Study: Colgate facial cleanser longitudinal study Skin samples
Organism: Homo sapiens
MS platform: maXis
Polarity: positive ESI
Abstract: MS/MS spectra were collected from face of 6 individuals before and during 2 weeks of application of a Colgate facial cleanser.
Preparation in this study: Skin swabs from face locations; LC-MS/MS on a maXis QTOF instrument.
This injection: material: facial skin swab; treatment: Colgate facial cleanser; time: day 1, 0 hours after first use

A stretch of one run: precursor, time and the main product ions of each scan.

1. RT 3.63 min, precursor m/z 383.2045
123.0362;0.105
167.0663;0.105
179.0736;0.122
183.1070;0.109
209.1181;0.135
225.1086;0.121
233.1696;0.136
260.0661;0.140
263.1035;0.108
290.0349;0.119
310.1815;0.122
381.1898;0.367
381.2285;0.197
383.2075;1.000

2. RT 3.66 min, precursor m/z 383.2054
109.1014;0.121
123.0414;0.209
135.0856;0.143
184.0737;0.135
209.1544;0.121
217.0760;0.142
291.1606;0.188
307.2066;0.130
321.1627;0.128
347.2328;0.135
364.2506;0.128
381.1704;0.185
381.2169;0.195
383.2040;1.000

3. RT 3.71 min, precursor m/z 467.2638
139.0534;0.104
141.0925;0.089
167.0714;0.093
194.0973;0.109
249.1113;0.118
251.1326;0.203
291.1613;0.101
309.0250;0.089
309.1692;0.112
351.1818;0.117
409.2142;0.100
448.2659;0.129
465.2514;0.667
467.2577;1.000

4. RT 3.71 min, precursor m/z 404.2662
111.0838;0.226
113.0592;0.350
118.0504;0.467
132.1030;0.297
205.1208;0.247
237.1308;0.254
251.1253;0.491
292.1595;0.276
293.1354;0.562
293.1674;0.251
325.2089;0.339
353.2119;0.290
374.1655;0.247
404.2642;1.000

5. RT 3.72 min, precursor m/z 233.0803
143.0058;0.112
151.0318;0.049
181.1260;0.085
188.0752;0.066
191.1088;0.102
233.0799;1.000

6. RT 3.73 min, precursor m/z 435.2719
123.0759;0.072
181.0497;0.080
197.1139;0.081
205.0863;0.083
209.0791;0.085
307.1545;0.090
344.2510;0.080
372.2126;0.068
375.1713;0.129
377.2287;0.067
389.2197;0.083
399.2518;0.120
433.2526;0.105
435.2697;1.000

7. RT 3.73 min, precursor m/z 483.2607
133.0887;0.313
137.0246;0.194
177.0213;0.217
177.1132;0.266
241.1536;0.212
267.1288;0.243
295.2324;0.214
334.2245;0.214
335.0695;0.225
442.1504;0.199
481.1542;0.393
481.2348;0.703
481.2824;0.240
483.2570;1.000

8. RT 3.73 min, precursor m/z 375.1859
93.0704;0.319
145.1007;0.347
153.0634;0.338
177.1325;0.347
181.0450;0.468
185.0922;0.329
205.0542;0.403
229.0931;0.333
235.1012;0.310
241.1376;0.366
251.1246;0.306
276.1364;0.361
373.1868;0.380
375.1832;1.000

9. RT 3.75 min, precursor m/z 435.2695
101.0620;0.124
122.0823;0.110
177.0789;0.099
235.0955;0.189
265.1083;0.269
273.1877;0.109
307.1933;0.100
326.1825;0.137
342.2074;0.098
417.2656;0.123
433.1783;0.099
433.2218;0.335
433.2531;0.251
435.2697;1.000

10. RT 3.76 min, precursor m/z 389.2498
99.0460;0.141
109.0257;0.146
149.0266;0.152
181.0443;0.141
189.1298;0.209
196.1390;0.150
220.0793;0.148
221.0578;0.159
238.0612;0.174
279.2306;0.156
330.1620;0.143
354.2667;0.359
387.1779;0.150
389.2529;1.000

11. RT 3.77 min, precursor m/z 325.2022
91.0533;0.549
125.0966;0.527
127.0800;0.564
155.1101;0.617
156.0784;0.677
163.1167;0.760
181.1224;0.617
185.1179;0.519
191.1422;0.684
203.1468;0.564
240.1629;0.767
270.1819;0.542
309.2081;0.684
323.2242;1.000

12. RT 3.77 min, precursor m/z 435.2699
151.1187;0.148
182.0584;0.146
203.1387;0.149
223.0963;0.142
227.0850;0.151
245.1314;0.165
265.1060;0.186
279.1206;0.139
353.1842;0.142
401.2711;0.149
417.2530;0.220
419.2061;0.239
433.2274;0.255
435.2717;1.000

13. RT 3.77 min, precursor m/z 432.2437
106.0490;0.305
135.1266;0.337
206.1182;0.423
211.1272;0.317
213.1120;0.321
240.1076;0.386
243.1285;0.350
293.1022;0.337
368.2258;0.500
375.2200;0.337
377.2623;0.455
395.2362;0.333
414.2285;0.476
432.2410;1.000

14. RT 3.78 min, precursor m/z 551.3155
184.0729;0.158
184.9564;0.171
200.1248;0.158
209.1165;0.158
209.1438;0.173
250.0721;0.158
267.0908;0.216
289.1817;0.163
347.2031;0.198
497.3052;0.251
539.2078;0.165
549.2706;0.337
549.3102;0.522
551.3195;1.000

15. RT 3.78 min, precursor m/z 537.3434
115.0578;0.202
161.1339;0.183
189.0874;0.188
189.9822;0.209
205.0888;0.220
205.1233;0.181
219.1533;0.220
249.1180;0.181
269.1864;0.178
278.1383;0.228
337.1642;0.249
365.1320;0.181
519.3360;0.194
535.3050;1.000

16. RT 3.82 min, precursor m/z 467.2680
208.1417;0.091
240.1368;0.132
267.1562;0.111
289.1856;0.127
293.2118;0.096
318.1328;0.111
377.1796;0.089
407.1976;0.107
430.2160;0.114
432.2893;0.089
447.2442;0.167
449.2504;0.107
465.2519;0.671
467.2657;1.000

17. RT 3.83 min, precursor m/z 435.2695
167.1117;0.135
168.1438;0.124
183.1148;0.120
226.0942;0.138
237.0633;0.120
271.0225;0.107
311.2072;0.121
337.1989;0.101
377.1909;0.120
383.2135;0.128
433.2102;0.168
433.2443;0.234
433.2761;0.365
435.2704;1.000

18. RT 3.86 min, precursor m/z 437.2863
99.0425;0.022
125.0933;0.025
183.1371;0.023
275.0876;0.020
305.1283;0.022
321.1723;0.032
329.1086;0.025
417.2433;0.038
417.2630;0.031
419.2718;0.039
421.2280;0.025
435.2339;0.104
435.2657;0.180
437.2866;1.000

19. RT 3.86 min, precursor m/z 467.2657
153.0481;0.130
154.0682;0.140
167.0644;0.135
181.0529;0.126
187.0669;0.123
237.0967;0.182
250.1125;0.132
265.1448;0.144
279.1210;0.140
293.1398;0.220
359.1238;0.132
429.2730;0.126
449.2558;0.126
465.2516;1.000

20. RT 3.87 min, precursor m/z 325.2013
86.0980;0.553
112.0812;0.546
123.0402;1.000
127.1146;0.546
183.0587;0.622
192.0727;0.652
207.1362;0.735
208.0953;0.500
212.1071;0.561
213.1078;0.493
263.1586;0.538
289.1812;0.720
309.2129;0.523
323.1837;0.909

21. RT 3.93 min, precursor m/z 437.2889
109.0657;0.050
151.0427;0.044
209.1583;0.038
227.1526;0.042
242.0995;0.034
295.1526;0.038
301.2259;0.041
378.1988;0.035
419.2752;0.080
420.2739;0.057
434.3240;0.034
435.2430;0.205
435.2720;0.274
437.2900;1.000

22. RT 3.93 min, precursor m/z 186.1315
99.0631;0.160
109.1058;0.244
127.0954;0.237
128.0959;0.154
133.0633;0.221
150.0914;0.212
163.1146;1.000
167.1034;0.215
168.0405;0.147
170.0903;0.083
186.1310;0.673

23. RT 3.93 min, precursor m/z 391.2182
107.0839;0.069
149.0253;0.094
165.0906;0.069
167.0359;0.139
206.1737;0.088
279.1705;0.101
353.2259;0.074
357.2030;0.074
359.2236;0.071
373.2344;0.173
374.2724;0.070
389.1922;0.094
389.2490;0.112
391.2128;1.000

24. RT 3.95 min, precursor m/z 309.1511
162.0682;0.175
174.0645;0.079
177.1222;0.082
208.0886;0.093
229.0882;0.099
229.1029;0.118
235.0722;0.107
255.1002;0.142
262.9798;0.084
273.1894;0.117
275.2041;0.089
292.1690;0.111
307.1536;0.107
309.1509;1.000

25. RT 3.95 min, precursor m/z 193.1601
107.0867;0.111
123.0791;0.168
135.1234;0.141
136.1152;0.135
137.0928;0.122
146.0313;0.179
149.1333;0.203
161.0581;0.501
162.0642;0.192
174.1409;0.141
175.0960;0.130
175.1458;0.306
175.9545;0.149
193.1614;1.000

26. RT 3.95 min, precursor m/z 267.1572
95.0939;0.080
97.1002;0.065
99.0820;0.071
101.0621;0.077
152.0126;0.054
177.1316;0.053
188.1457;0.066
191.0635;0.075
205.0860;0.062
207.1139;0.086
231.1414;0.186
249.1146;0.059
249.1449;0.102
267.1553;1.000

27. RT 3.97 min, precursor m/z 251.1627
85.0684;0.035
111.0776;0.032
135.1216;0.048
175.1461;0.028
192.1440;0.040
195.1335;0.028
209.1555;0.029
229.9915;0.037
232.1527;0.034
233.1227;0.046
233.1521;0.046
234.8486;0.023
235.1596;0.039
251.1613;1.000

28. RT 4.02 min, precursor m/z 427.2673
95.0482;0.167
95.0889;0.126
101.0594;0.142
109.0713;0.236
109.1024;0.126
121.1021;0.131
199.1241;0.128
211.1343;0.198
236.1196;0.126
239.1377;0.139
357.2076;0.126
408.2413;0.214
425.2589;0.363
427.2691;1.000

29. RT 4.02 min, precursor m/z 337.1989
120.0793;0.062
209.1878;0.044
215.1363;0.040
217.1146;0.043
223.1721;0.070
257.1584;0.050
285.1846;0.048
317.2148;0.058
319.1921;0.040
319.2278;0.098
333.1196;0.060
335.1906;0.104
335.2200;0.276
337.1992;1.000

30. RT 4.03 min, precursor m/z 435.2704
125.0965;0.031
167.0763;0.032
232.1169;0.039
275.1743;0.034
294.0917;0.031
295.1531;0.040
325.1822;0.033
399.2021;0.031
417.2619;0.037
419.2570;0.029
433.1469;0.031
433.2157;0.056
433.2541;0.080
435.2745;1.000
